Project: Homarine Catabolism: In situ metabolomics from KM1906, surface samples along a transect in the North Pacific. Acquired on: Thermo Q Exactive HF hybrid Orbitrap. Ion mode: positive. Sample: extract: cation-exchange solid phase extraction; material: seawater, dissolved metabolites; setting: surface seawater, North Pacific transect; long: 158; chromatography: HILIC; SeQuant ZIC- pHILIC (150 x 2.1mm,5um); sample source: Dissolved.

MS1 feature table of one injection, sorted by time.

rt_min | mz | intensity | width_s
14.68 | 222.912 | 1.6e4 | 8
14.68 | 205.947 | 1.6e4 | 9
14.68 | 89.060 | 1.5e4 | 121
14.68 | 199.930 | 1.5e4 | 9
14.70 | 204.913 | 6.9e4 | 12
14.70 | 498.856 | 4.2e4 | 13
14.70 | 224.979 | 4.0e4 | 13
14.70 | 420.878 | 3.4e4 | 15
14.70 | 342.901 | 2.5e4 | 11
14.70 | 238.889 | 2.5e4 | 20
14.70 | 338.886 | 2.2e4 | 14
14.70 | 360.868 | 2.0e4 | 13
14.70 | 419.881 | 1.9e4 | 7
14.70 | 520.838 | 1.9e4 | 11
14.70 | 442.860 | 1.7e4 | 8
14.72 | 239.923 | 5.0e4 | 10
14.72 | 180.895 | 3.9e4 | 12
14.72 | 270.885 | 2.7e4 | 12
14.72 | 223.945 | 2.1e4 | 18
14.72 | 166.917 | 2.1e4 | 9
14.73 | 198.896 | 1.6e4 | 9
14.75 | 373.950 | 1.7e4 | 60
14.75 | 295.973 | 1.5e4 | 9
14.76 | 96.056 | 3.8e4 | 18
14.76 | 77.039 | 3.4e4 | 18
14.76 | 120.056 | 3.0e4 | 21
14.76 | 384.403 | 2.1e4 | 36
14.76 | 360.181 | 1.6e4 | 19
14.76 | 316.189 | 1.6e4 | 32
14.76 | 70.041 | 1.5e4 | 15
14.78 | 89.108 | 5.3e4 | 189
14.78 | 137.057 | 1.8e4 | 10
14.78 | 227.271 | 1.7e4 | 18
14.78 | 97.051 | 1.5e4 | 27
14.80 | 88.087 | 1.7e4 | 7
14.80 | 174.113 | 1.5e4 | 68
14.83 | 477.869 | 1.7e4 | 25
14.83 | 155.118 | 1.5e4 | 26
14.84 | 295.973 | 1.6e4 | 34
14.86 | 77.039 | 3.6e4 | 8
14.88 | 202.144 | 1.7e4 | 83
14.89 | 356.881 | 3.4e4 | 60
14.89 | 124.041 | 2.6e4 | 20
14.89 | 183.102 | 1.6e4 | 50
14.89 | 139.112 | 1.5e4 | 64
14.89 | 268.250 | 1.5e4 | 23
14.91 | 335.979 | 2.3e4 | 16
14.91 | 165.068 | 1.9e4 | 41
14.92 | 234.077 | 8.0e4 | 187
14.92 | 130.061 | 2.1e4 | 53
14.92 | 128.144 | 1.5e4 | 32
14.94 | 202.934 | 2.0e4 | 51
14.97 | 378.863 | 2.0e4 | 28
14.97 | 125.108 | 2.0e4 | 82
14.97 | 179.064 | 1.6e4 | 17
14.97 | 241.060 | 1.6e4 | 20
14.97 | 252.046 | 1.6e4 | 20
14.98 | 88.022 | 1.5e4 | 29
14.98 | 284.295 | 1.5e4 | 8
15.00 | 279.903 | 1.7e4 | 88
15.00 | 411.057 | 1.6e4 | 24
15.00 | 124.097 | 1.6e4 | 34
15.02 | 120.973 | 4.0e4 | 47
15.02 | 402.885 | 3.1e4 | 18
15.02 | 94.046 | 1.6e4 | 6
15.03 | 357.099 | 1.6e4 | 57
15.03 | 227.275 | 1.5e4 | 7
15.03 | 111.117 | 1.5e4 | 6
15.05 | 294.973 | 1.7e4 | 68
15.06 | 124.041 | 2.9e4 | 10
15.06 | 342.107 | 1.6e4 | 16
15.08 | 404.859 | 1.7e4 | 16
15.09 | 261.121 | 1.9e4 | 178
15.11 | 416.374 | 1.7e4 | 112
15.13 | 60.058 | 2.5e4 | 37
15.14 | 369.135 | 1.9e4 | 56
15.19 | 340.349 | 1.5e4 | 65
15.22 | 578.869 | 1.5e4 | 21
15.24 | 502.881 | 1.9e4 | 38
15.24 | 226.937 | 1.5e4 | 32
15.25 | 473.898 | 2.2e4 | 63
15.25 | 227.272 | 1.7e4 | 34
15.25 | 75.094 | 1.5e4 | 54
15.29 | 457.880 | 2.8e4 | 45
15.29 | 110.061 | 1.6e4 | 26
15.30 | 294.952 | 6.5e4 | 184
15.30 | 208.935 | 2.7e4 | 55
15.30 | 456.883 | 2.4e4 | 9
15.30 | 393.958 | 1.9e4 | 27
15.30 | 338.870 | 1.6e4 | 38
15.30 | 600.850 | 1.6e4 | 28
15.32 | 141.051 | 5.6e4 | 58
15.32 | 552.872 | 2.2e4 | 171
15.32 | 97.051 | 1.6e4 | 21
15.33 | 323.910 | 1.7e4 | 167
15.33 | 170.154 | 1.5e4 | 29
15.35 | 139.988 | 2.6e4 | 74
15.35 | 175.054 | 1.8e4 | 69
15.35 | 197.017 | 1.5e4 | 38
15.36 | 230.917 | 2.1e4 | 35
15.36 | 127.087 | 1.8e4 | 132
15.39 | 476.891 | 1.7e4 | 12
15.41 | 82.014 | 1.8e4 | 44
15.41 | 274.894 | 1.8e4 | 66
15.41 | 370.982 | 1.6e4 | 6
15.43 | 478.866 | 4.4e4 | 180
15.43 | 200.968 | 2.1e4 | 68
15.44 | 241.060 | 1.8e4 | 19
15.44 | 214.984 | 1.7e4 | 75
15.46 | 73.077 | 1.6e4 | 41
15.46 | 447.348 | 1.6e4 | 31
15.47 | 178.986 | 2.7e4 | 47
15.49 | 165.068 | 1.7e4 | 26
15.49 | 209.154 | 1.6e4 | 67
15.49 | 128.082 | 1.5e4 | 51
15.50 | 197.009 | 1.5e4 | 9
15.52 | 77.039 | 4.2e4 | 44
15.52 | 159.157 | 1.7e4 | 6
15.57 | 141.051 | 6.2e4 | 7
15.57 | 135.067 | 1.6e4 | 22
15.58 | 124.041 | 3.0e4 | 74
15.58 | 321.914 | 2.5e4 | 76
15.58 | 193.002 | 2.2e4 | 69
15.58 | 522.873 | 1.6e4 | 72
15.58 | 318.028 | 1.5e4 | 35
15.60 | 596.879 | 1.5e4 | 18
15.61 | 475.894 | 2.4e4 | 73
15.61 | 447.348 | 1.5e4 | 7
15.61 | 289.249 | 1.5e4 | 48
15.61 | 222.951 | 1.5e4 | 5
15.63 | 101.108 | 1.5e4 | 29
15.63 | 354.051 | 1.5e4 | 46
15.64 | 207.018 | 1.9e4 | 70
15.64 | 556.843 | 1.6e4 | 9
15.66 | 216.160 | 1.6e4 | 12
15.68 | 105.043 | 3.9e4 | 12
15.68 | 186.953 | 2.8e4 | 72
15.68 | 140.107 | 1.6e4 | 66
15.68 | 197.009 | 1.5e4 | 12
15.69 | 77.039 | 3.5e4 | 4
15.69 | 338.870 | 1.6e4 | 41
15.69 | 304.937 | 1.6e4 | 72
15.69 | 229.200 | 1.5e4 | 28
15.71 | 244.933 | 3.5e4 | 120
15.72 | 518.902 | 1.7e4 | 68
15.74 | 313.997 | 3.1e4 | 45
15.74 | 217.951 | 1.5e4 | 24
15.75 | 504.862 | 1.7e4 | 67
15.75 | 109.077 | 1.6e4 | 29
15.77 | 318.939 | 3.5e4 | 131
15.77 | 208.128 | 1.7e4 | 91
15.77 | 423.869 | 1.5e4 | 35
15.77 | 232.114 | 1.5e4 | 17
15.79 | 77.039 | 3.7e4 | 48
15.79 | 139.112 | 1.5e4 | 45
15.85 | 395.920 | 4.5e4 | 133
15.86 | 469.939 | 3.8e4 | 142
15.86 | 185.117 | 1.5e4 | 9
15.89 | 379.902 | 1.5e4 | 14
15.91 | 322.910 | 8.0e4 | 180
15.93 | 266.915 | 1.9e4 | 91
15.94 | 252.046 | 1.5e4 | 40
15.96 | 174.113 | 1.9e4 | 23
15.97 | 401.888 | 5.4e4 | 177
15.97 | 479.863 | 2.3e4 | 41
15.97 | 411.056 | 1.6e4 | 80
15.97 | 165.068 | 1.6e4 | 12
15.99 | 188.128 | 1.8e4 | 150
16.05 | 178.036 | 1.5e4 | 16
16.07 | 474.894 | 6.9e4 | 181
16.07 | 382.877 | 5.3e4 | 178
16.07 | 392.961 | 2.3e4 | 55
16.07 | 198.001 | 1.7e4 | 19
16.07 | 379.902 | 1.7e4 | 22
16.08 | 133.097 | 2.8e4 | 34
16.08 | 369.135 | 1.8e4 | 31
16.10 | 362.929 | 2.2e4 | 149
16.13 | 115.051 | 1.5e4 | 66
16.14 | 600.850 | 1.7e4 | 57
16.16 | 159.158 | 1.5e4 | 21
16.18 | 141.051 | 6.4e4 | 30
16.18 | 393.958 | 1.7e4 | 22
16.22 | 240.884 | 2.1e4 | 68
16.22 | 333.056 | 1.8e4 | 28
16.22 | 173.081 | 1.5e4 | 13
16.24 | 184.889 | 4.1e4 | 56
16.24 | 313.984 | 2.5e4 | 17
16.24 | 482.837 | 2.0e4 | 100
16.25 | 129.077 | 4.5e4 | 108
16.25 | 162.907 | 3.7e4 | 79
16.25 | 113.060 | 1.7e4 | 19
16.25 | 373.949 | 1.6e4 | 31
16.25 | 596.879 | 1.5e4 | 18
16.27 | 500.891 | 1.9e4 | 105
16.32 | 183.102 | 1.7e4 | 59
16.38 | 141.051 | 5.3e4 | 10
16.38 | 224.882 | 1.5e4 | 55
16.44 | 73.077 | 1.8e4 | 50
16.44 | 295.973 | 1.7e4 | 29
16.46 | 141.051 | 6.1e4 | 35
